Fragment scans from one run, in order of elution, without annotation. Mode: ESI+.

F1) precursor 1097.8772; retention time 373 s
741.6185  0.022
739.5680  1.000
680.4989  0.091

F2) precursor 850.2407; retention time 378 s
850.2476  1.000
815.2107  0.134
519.1364  0.030
503.1052  0.061
445.1192  0.172
429.0867  0.130
371.1013  0.250
355.0703  0.385
341.0170  0.073
299.0572  0.027
297.0819  0.027
281.0514  0.071
266.9991  0.026
223.0619  0.036

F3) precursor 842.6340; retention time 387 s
842.6371  0.176
784.5814  1.000
579.5281  0.025
184.0728  0.113
59.0638  0.025

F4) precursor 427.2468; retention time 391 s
367.0196  0.177
344.9825  0.761
338.9719  0.226
323.0338  0.055
263.0678  0.249
262.9820  0.050
261.0823  0.414
247.0617  0.161
194.9936  0.429
178.9991  1.000
164.9855  0.184
115.0572  0.132
59.0613  0.094

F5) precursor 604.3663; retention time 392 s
604.3682  0.109
587.3480  0.111
569.3618  0.025
569.3281  0.129
553.3159  0.034
553.2955  0.021
427.2520  1.000
389.1406  0.040
279.0963  0.023
247.0605  0.053
194.9938  0.033
178.9995  0.027

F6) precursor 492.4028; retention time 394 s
492.4024  0.362
475.3069  0.066
475.2883  0.138
419.2437  0.031
397.0874  0.043
363.1744  0.233
251.0408  0.048
102.1279  1.000
60.0828  0.043

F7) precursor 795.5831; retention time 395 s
778.5573  0.146
579.5336  1.000
184.0735  0.024

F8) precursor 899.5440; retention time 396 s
899.5345  1.000
882.5284  0.022
841.5083  0.021
841.4776  0.029
839.5411  0.064
839.4567  0.107
839.4279  0.073
822.4689  0.043
814.5770  0.014
783.5812  0.021
782.5936  0.035
579.5453  0.044
569.1949  0.143

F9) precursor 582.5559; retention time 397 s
582.5540  1.000
565.4661  0.100
547.5362  0.059
547.4669  0.059
541.2170  0.020
444.3386  0.035
237.0874  0.039
192.1381  0.093
59.0616  0.139

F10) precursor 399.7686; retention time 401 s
399.7678  0.239
382.3587  0.078
339.2266  0.550
321.2194  0.143
321.2059  1.000
125.0004  0.178
57.0758  0.030

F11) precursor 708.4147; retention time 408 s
708.4125  1.000
706.1602  0.007
691.4216  0.009
691.3771  0.011
667.2618  0.016
667.2253  0.019
593.5150  0.010
522.3884  0.008
414.2553  0.007
391.2851  0.010
327.2007  0.051
177.1115  0.016
133.0855  0.015
88.1127  0.173

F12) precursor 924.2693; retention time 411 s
924.2683  1.000
889.2435  0.037
889.1996  0.046
651.1704  0.027
519.1224  0.049
445.1358  0.033
445.1160  0.094
429.0888  0.185
371.1001  0.253
359.0258  0.028
355.0695  0.274
341.0238  0.082
281.0495  0.039
266.9904  0.024

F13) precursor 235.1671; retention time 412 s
235.1673  1.000
218.1214  0.244
194.9581  0.034
179.1045  0.211
175.9847  0.016
165.0926  0.063
158.0889  0.062
157.0160  0.059
98.9755  0.037
57.0723  0.097

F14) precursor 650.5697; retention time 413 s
650.5762  1.000
570.4564  0.098
489.2448  0.045
264.1315  0.033
259.1514  0.066
88.1141  0.386

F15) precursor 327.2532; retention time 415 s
327.2502  1.000
266.9873  0.157
251.0461  0.030
233.0348  0.049
229.0992  0.038
228.0922  0.040
224.9783  0.122
215.0238  0.104
153.0745  0.036
152.0599  0.099
127.1115  0.136
98.9839  0.028
59.0632  0.040
57.0734  0.095

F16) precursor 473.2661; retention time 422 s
473.2648  1.000
414.2614  0.104
413.2865  0.053
413.2654  0.061
83.0625  0.023
59.0627  0.305

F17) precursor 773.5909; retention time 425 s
773.5931  0.201
762.5997  1.000
725.5087  0.151
601.5170  0.079
579.5342  0.037
492.3450  0.027
184.0725  0.176

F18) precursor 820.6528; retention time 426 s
820.6525  0.163
762.5996  1.000
184.0731  0.120

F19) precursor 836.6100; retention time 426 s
836.6176  1.000
833.9808  0.019
819.5421  0.022
785.5911  0.032
784.5880  0.048
763.6067  0.141
762.6208  0.055
762.5848  0.051
658.4503  0.040
601.5253  0.019
566.2585  0.020
493.3493  0.017
492.3449  0.051
184.0745  0.128

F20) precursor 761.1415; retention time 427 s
209.0781  0.048
185.0698  0.167
184.0736  1.000

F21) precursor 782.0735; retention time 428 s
782.0770  1.000
741.4709  0.033
722.5726  0.013
722.5444  0.012
654.2864  0.040
646.9467  0.051
646.4505  0.061
580.5386  0.014
579.5422  0.045
511.8308  0.011
493.3525  0.069
492.3448  0.146
492.2593  0.013
230.2477  0.079

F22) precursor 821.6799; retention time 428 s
763.6034  1.000
762.5995  0.083
184.0733  0.121

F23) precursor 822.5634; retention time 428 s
822.5739  0.232
784.6044  0.044
784.5774  0.074
764.6071  1.000
763.5999  0.372
669.4527  0.032
601.5153  0.092
590.3077  0.053
534.5211  0.022
492.3376  0.028
185.0703  0.045
184.0718  0.180

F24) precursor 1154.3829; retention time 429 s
1154.3833  1.000
895.6994  0.252
784.5983  0.682
784.5710  0.177
763.6039  0.465
762.6760  0.116
762.6169  0.348
762.5875  0.958
574.5193  0.050

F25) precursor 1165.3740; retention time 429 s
1165.3768  0.659
1162.3848  0.063
785.5864  0.039
784.6373  0.039
784.5847  0.456
613.5914  0.368
612.5909  0.855
611.5923  1.000
610.5869  0.381
553.5309  0.033
534.5464  0.053
534.5187  0.124
59.0628  0.049

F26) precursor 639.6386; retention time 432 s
639.6382  1.000
622.4152  0.036
622.3902  0.011
622.3154  0.121
566.3473  0.036
566.2552  0.020
552.5327  0.122
534.5224  0.271
516.5231  0.031
510.2856  0.020
282.2769  0.015
264.2687  0.088
88.1139  0.537

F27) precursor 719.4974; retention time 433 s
597.4673  0.074
579.5343  1.000
575.5216  0.395
574.5051  0.376
534.5429  0.035
477.7976  0.033
168.1209  0.099
59.0652  0.191

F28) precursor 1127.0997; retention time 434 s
575.5193  1.000
574.5154  0.999

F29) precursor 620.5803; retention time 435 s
620.5826  1.000
552.5327  0.046
534.5214  0.100
525.2275  0.008
516.5189  0.007
421.3486  0.024
407.3310  0.009
282.2808  0.019
264.2670  0.056
239.1483  0.225
230.2484  0.036
177.1139  0.012
133.0860  0.051
89.0604  0.034

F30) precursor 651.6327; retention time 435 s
651.6389  0.256
571.4491  0.029
552.5331  0.392
543.4604  0.023
534.5242  1.000
516.5132  0.069
504.5240  0.066
413.2597  0.025
282.2781  0.079
264.2681  0.391
261.1147  0.055
252.2676  0.029
88.1136  0.020

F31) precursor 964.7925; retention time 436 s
964.7919  0.449
574.5151  1.000
413.2656  0.157

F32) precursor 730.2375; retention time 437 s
730.2465  1.000
722.5394  0.042
721.5629  0.028
681.1833  0.341
581.5418  0.085
580.5628  0.038
580.5471  0.063
579.5330  0.106
355.0680  0.030
311.1013  0.019
281.0441  0.035
237.1051  0.089
237.0801  0.863

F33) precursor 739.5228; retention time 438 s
739.5264  1.000
718.0093  0.045
715.4966  0.017
715.4521  0.022
680.5132  0.022
629.2548  0.053
586.2191  0.191
582.8673  0.015
579.5416  0.470
568.2064  0.065
553.3478  0.015
543.1882  0.036
413.2627  0.088
348.3175  0.016

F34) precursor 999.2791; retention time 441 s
999.2804  1.000
964.2457  0.126
446.1202  0.094
445.1223  0.043
430.0897  0.067
429.0875  0.055
372.0999  0.097
371.0997  0.124
356.0676  0.070
355.0682  0.075
342.0209  0.024
279.1165  0.029
271.2052  0.024
223.0534  0.028

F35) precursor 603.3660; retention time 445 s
521.3854  1.000
279.1124  0.802
271.2052  0.042
248.2271  0.119
248.0826  0.040
223.0516  0.176
102.1316  0.077
89.1229  0.072
88.1138  0.688
59.0612  0.058

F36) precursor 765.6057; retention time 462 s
663.4578  0.073
580.5381  0.725
579.5390  0.062
103.1320  0.158
103.0868  0.029
102.1286  1.000

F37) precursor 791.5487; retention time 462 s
791.5441  1.000
789.1102  0.069
685.4380  0.698
185.0750  0.095
184.0732  0.818
129.1031  0.446
128.1174  0.024
87.0580  0.106

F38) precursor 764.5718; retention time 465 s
764.5679  1.000
579.5336  0.433
102.1285  0.123

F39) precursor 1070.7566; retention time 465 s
1070.7566  0.121
680.4819  0.270
663.4534  1.000
607.3919  0.070
551.3329  0.037

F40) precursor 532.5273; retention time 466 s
532.5270  0.378
515.4110  1.000
371.2434  0.037
347.2238  0.024
333.2963  0.034
329.2139  0.352
161.0262  0.031
151.0960  0.202
143.0161  0.284
115.0213  0.035
89.0613  0.032
89.0061  0.027
55.0205  0.026

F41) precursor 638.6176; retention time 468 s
638.6226  0.187
621.5465  0.043
621.3107  1.000
603.5236  0.474
565.2515  0.174
509.1906  0.142
509.1700  0.035
453.1244  0.073
340.2896  0.035
335.1772  0.058
279.1212  0.060
271.2033  0.037
223.0554  0.038
59.0634  0.033

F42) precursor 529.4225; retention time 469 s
529.4258  0.658
409.0127  0.253
139.1253  1.000
139.1102  0.184
139.0461  0.037
59.0629  0.911

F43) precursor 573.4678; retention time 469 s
573.4753  1.000
556.4210  0.017
453.1775  0.049
440.3846  0.015
412.3777  0.025
412.3483  0.147
411.3475  0.057
384.3197  0.419
383.3396  0.037
383.3135  0.142
356.2856  0.093
355.2807  0.044
155.1453  0.035
59.0628  0.209

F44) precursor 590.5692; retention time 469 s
590.5643  1.000
572.5664  0.020
549.3971  0.010
447.2469  0.017
391.3416  0.022
200.2367  0.228
199.1377  0.017
195.1930  0.011
195.1347  0.048
195.1204  0.270
177.1158  0.016
151.0937  0.030
133.0865  0.086
89.0575  0.026

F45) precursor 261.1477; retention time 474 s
220.0616  0.065
201.0220  0.263
178.0436  0.087
160.0427  0.221
159.9994  0.220
159.9660  0.083
159.0462  0.082
158.9955  0.328
140.9990  0.181
140.0019  0.112
100.9770  0.044
99.9770  0.269
98.9757  1.000
71.9529  0.074

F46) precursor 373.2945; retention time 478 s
356.1248  0.224
355.2889  0.210
355.2029  0.079
312.9704  0.049
289.9467  0.659
272.9375  0.092
271.9387  1.000
263.2338  0.153
245.2280  0.207
229.1798  0.074
201.1524  0.079
109.0663  0.058
98.9735  0.139
59.0701  0.054

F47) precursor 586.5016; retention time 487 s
586.4986  1.000
569.4232  0.127
551.5001  0.226
425.3631  0.143
425.3219  0.076
397.3065  0.074
383.3195  0.052
327.2397  0.056
313.2722  0.059
287.2624  0.030
88.1122  0.682
88.0796  0.032
81.0692  0.016
59.0647  0.053

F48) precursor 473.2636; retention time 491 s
473.2625  1.000
414.2640  0.204
413.2784  0.034
413.2592  0.045
59.0614  0.159

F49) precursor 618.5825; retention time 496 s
618.5777  0.860
228.2684  0.050
88.1131  1.000
88.0788  0.046

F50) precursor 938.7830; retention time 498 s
938.7786  0.276
548.5021  0.590
531.4772  0.057
475.4144  0.354
419.3512  0.188
408.3109  0.044
391.2841  1.000
279.1601  0.077
261.1500  0.033
167.0716  0.024
167.0336  0.043
149.0588  0.020
149.0238  0.120

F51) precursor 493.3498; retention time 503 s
493.3484  1.000
476.3046  0.021
476.2031  0.011
420.2329  0.028
391.2765  0.016
364.1772  0.010
349.2320  0.071
327.2572  0.047
321.2006  0.015
127.1127  0.017
103.1315  0.115
103.0900  0.013
102.1286  0.372
60.0836  0.011

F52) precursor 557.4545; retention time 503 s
557.4464  1.000
452.9143  0.045
256.9603  0.051
167.1529  0.068
167.0816  0.014
102.1260  0.043
89.0585  0.030
59.0625  0.332

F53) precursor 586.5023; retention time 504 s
586.4957  1.000
569.4797  0.045
569.4197  0.078
551.5141  0.033
551.4930  0.044
425.3551  0.178
425.3213  0.031
413.2683  0.090
383.3079  0.025
369.3087  0.029
360.3187  0.029
327.2537  0.079
88.1131  0.879
59.0642  0.068

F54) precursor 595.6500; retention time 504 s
595.6467  1.000
578.5905  0.153
578.5048  0.071
578.4774  0.441
508.5417  0.139
425.1845  0.028
413.2632  0.111
311.3120  0.024
205.1693  0.029
88.1128  0.816
59.0603  0.021

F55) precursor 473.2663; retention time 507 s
473.2639  1.000
415.2773  0.015
414.2713  0.041
413.2672  0.286
83.0621  0.008
59.0625  0.316

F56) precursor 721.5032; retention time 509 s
721.5018  1.000
661.2618  0.019
661.2019  0.013
653.3442  0.006
653.3307  0.019
653.3135  0.136
580.5331  0.116
579.5320  0.018
314.1507  0.018
314.1433  0.028
314.1349  0.009
313.1439  0.013
149.0248  0.012
59.0632  0.048

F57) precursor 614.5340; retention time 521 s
597.3818  0.066
579.5327  1.000
579.3688  0.156
563.3354  0.122
549.3295  0.048
453.3954  0.120
415.2499  0.067
355.2775  0.057
341.3042  0.201
327.2579  0.048
313.2772  0.123
295.0258  0.058
281.0142  0.079
88.1129  0.509

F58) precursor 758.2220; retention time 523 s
758.2212  1.000
741.2035  0.013
613.8950  0.011
503.1068  0.117
453.5283  0.024
429.0877  0.089
415.0330  0.047
359.0289  0.011
355.0699  0.057
341.0182  0.057
299.0605  0.024
281.0507  0.129
221.0849  0.024
147.0647  0.011

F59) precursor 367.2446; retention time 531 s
367.2455  1.000
350.2737  0.017
348.9978  0.026
341.0356  0.025
280.0966  0.289
279.0999  0.031
279.0864  0.023
264.9915  0.015
263.8658  0.022
263.0207  0.028
220.9725  0.025
89.1179  0.030
88.1135  0.118
59.0661  0.046

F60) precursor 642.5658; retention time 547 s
642.5674  0.091
625.5812  0.054
607.5667  1.000
341.3059  0.370
267.2654  0.025
88.1135  0.042

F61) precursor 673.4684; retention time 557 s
664.6487  0.168
640.6263  0.040
639.6271  0.030
638.6169  1.000
358.3626  0.030
358.3397  0.205
313.0497  0.021

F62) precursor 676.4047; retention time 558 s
641.6316  1.000
640.6284  0.570
361.3559  0.109
360.3526  0.214

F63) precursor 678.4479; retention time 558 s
643.6373  0.672
642.6329  1.000
641.6241  0.078
363.3601  0.033
362.3583  0.114
361.3552  0.108
360.3513  0.058

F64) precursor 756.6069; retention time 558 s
756.6068  1.000
714.5775  0.019
696.5860  0.409
636.5425  0.010
416.3101  0.013
397.2957  0.016
355.2516  0.075
338.2488  0.011
337.2412  0.198

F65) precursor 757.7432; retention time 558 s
757.7474  0.619
755.1832  0.030
715.6328  0.034
715.5814  0.031
697.5884  1.000
696.5870  0.119
634.5461  0.046
416.3051  0.030
398.3015  0.034
356.2565  0.074
355.2508  0.121
338.2451  0.203
337.2421  0.339
100.1125  0.241

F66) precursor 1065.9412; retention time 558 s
1065.9415  0.211
675.6658  0.245
658.6359  0.041
640.6278  0.714
408.3109  0.037
391.2850  1.000
360.3524  0.043
279.1590  0.065
261.1486  0.037
167.0336  0.031
149.0234  0.097

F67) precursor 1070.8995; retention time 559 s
1070.8979  0.783
680.6212  1.000
413.2662  0.945

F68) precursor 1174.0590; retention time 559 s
1174.0625  0.155
680.6157  0.030
675.6723  0.065
640.6235  0.149
516.4244  1.000
413.2670  0.021
355.2850  0.261
327.2518  0.156

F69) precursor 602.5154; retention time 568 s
602.5226  1.000
212.1178  0.075
102.1283  0.039
88.1131  0.440

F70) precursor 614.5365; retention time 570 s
614.5307  1.000
597.4498  0.040
597.3904  0.068
579.5339  0.297
579.3749  0.087
563.3425  0.105
549.3207  0.034
453.3919  0.070
425.3586  0.028
341.3016  0.038
313.2738  0.054
309.0473  0.026
281.0131  0.071
88.1130  0.391

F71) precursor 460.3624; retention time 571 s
460.3609  0.593
425.3597  0.054
425.3364  0.094
355.2855  0.445
355.2508  0.055
327.2518  0.595
299.2192  1.000
299.1853  0.118
271.1901  0.525
155.1421  0.053
127.1103  0.079
99.0811  0.058
88.1153  0.055
57.0717  0.058

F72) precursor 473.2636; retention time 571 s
473.2637  1.000
415.2674  0.105
413.2639  0.079
412.8708  0.026
59.0620  0.199

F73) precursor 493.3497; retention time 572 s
493.3511  1.000
400.0484  0.027
349.2333  0.067
327.2629  0.081
103.1319  0.269
102.1289  0.975
60.0824  0.036

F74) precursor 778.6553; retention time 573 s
778.6599  0.793
761.6321  0.303
760.6408  0.026
743.6234  1.000
725.6041  0.028
507.3324  0.037
491.3402  0.167
489.3236  0.050
479.3083  0.040
473.3296  0.172
461.2982  0.032
239.0609  0.026
237.0430  0.084
221.0477  0.120

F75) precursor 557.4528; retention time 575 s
557.4480  1.000
540.4246  0.023
527.2150  0.045
497.2829  0.033
497.2719  0.055
497.2137  0.033
497.1901  0.022
497.1491  0.022
497.0579  0.022
497.0186  0.033
240.0212  0.023
167.1601  0.032
167.0818  0.022
59.0621  0.294

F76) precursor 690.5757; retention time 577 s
690.5843  1.000
673.5719  0.093
673.5472  0.178
591.4830  0.058
575.4909  0.029
481.3779  0.118
413.3044  0.073
369.3538  0.069
217.1163  0.026
215.1358  0.035
203.1011  0.043
191.1786  0.041
185.0973  0.073
151.0759  0.037

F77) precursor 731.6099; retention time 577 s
731.6096  1.000
729.1815  0.028
671.5049  0.018
211.1345  0.020
59.0645  0.054

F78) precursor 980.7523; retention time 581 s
980.7542  0.246
963.7285  1.000
655.4908  0.119
291.2311  0.078

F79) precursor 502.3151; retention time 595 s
502.3176  1.000
467.4076  0.133
465.8955  0.024
397.9528  0.036
355.2858  0.149
341.2657  0.269
341.2336  0.429
327.2535  0.239
313.2674  0.025
313.2363  0.050
313.2051  0.056
229.1775  0.041
155.1467  0.023
88.1121  0.410

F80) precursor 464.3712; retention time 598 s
464.3719  0.907
447.3483  0.127
447.1210  0.233
431.0817  0.064
429.3437  0.061
429.0877  0.109
382.3031  0.057
362.0246  0.075
343.0156  0.130
264.9848  0.081
171.1362  0.115
149.0231  0.113
88.1129  0.143
74.0982  1.000

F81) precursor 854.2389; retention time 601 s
854.2360  1.000
818.6592  0.042
614.8823  0.025
613.8931  0.263
612.8852  0.030
550.7838  0.060
549.7780  0.533
548.7738  0.051

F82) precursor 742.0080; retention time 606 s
742.0082  1.000
724.7128  0.008
706.6856  0.008
659.9286  0.120
577.8505  0.237
496.4366  0.006
468.4107  0.007

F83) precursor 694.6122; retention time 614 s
694.6120  0.241
677.5856  0.066
579.5333  1.000
457.3671  0.033

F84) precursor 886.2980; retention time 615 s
886.2950  1.000
614.8953  0.021
613.8914  0.277
612.8853  0.023
582.8372  0.045
581.8347  0.524
580.8277  0.040

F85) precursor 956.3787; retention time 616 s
956.3750  1.000
939.7629  0.456
938.7374  0.010
891.2280  0.037
852.0172  0.036
792.5546  0.017
655.4808  0.024
291.2440  0.033
291.2290  0.034
89.1176  0.012
88.1128  0.113

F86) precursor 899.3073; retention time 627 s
881.8051  0.135
625.5106  0.235
614.8996  0.129
613.8890  0.245
612.8869  0.710
611.8766  0.725
610.8669  0.176
601.5185  0.135
599.5018  0.317
594.8384  0.174
577.5149  1.000
575.4975  0.093
551.4954  0.152
339.2904  0.078

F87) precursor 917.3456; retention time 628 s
917.3420  0.938
914.3896  0.047
614.8970  0.191
613.8901  0.790
612.8836  1.000
611.8791  0.281
610.9002  0.049

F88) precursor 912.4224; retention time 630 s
909.3908  0.021
613.8897  0.130
612.8845  0.305
611.8770  0.457
610.8712  0.670
609.8646  0.909
608.8590  1.000
607.8526  0.861
606.8464  0.075

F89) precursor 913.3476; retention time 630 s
910.3830  0.021
613.8878  0.159
612.8833  0.328
611.8784  0.554
610.8730  0.856
609.8660  1.000
608.8589  0.865
607.8528  0.089

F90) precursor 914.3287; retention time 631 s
914.3225  1.000
911.3834  0.009
614.8934  0.011
613.8900  0.085
612.8821  0.202
611.8773  0.353
610.8711  0.448
609.8648  0.404
608.8560  0.050

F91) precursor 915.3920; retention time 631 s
912.3947  0.028
614.8917  0.049
613.8904  0.263
612.8845  0.653
611.8795  1.000
610.8723  0.952
609.8627  0.118

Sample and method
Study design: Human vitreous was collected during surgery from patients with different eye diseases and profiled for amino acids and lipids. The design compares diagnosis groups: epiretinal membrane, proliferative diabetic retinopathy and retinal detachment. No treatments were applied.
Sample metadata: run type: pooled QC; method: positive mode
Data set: Metabolomics Workbench ST000699 - GNPS - Human vitreous amino acid & lipid analysis
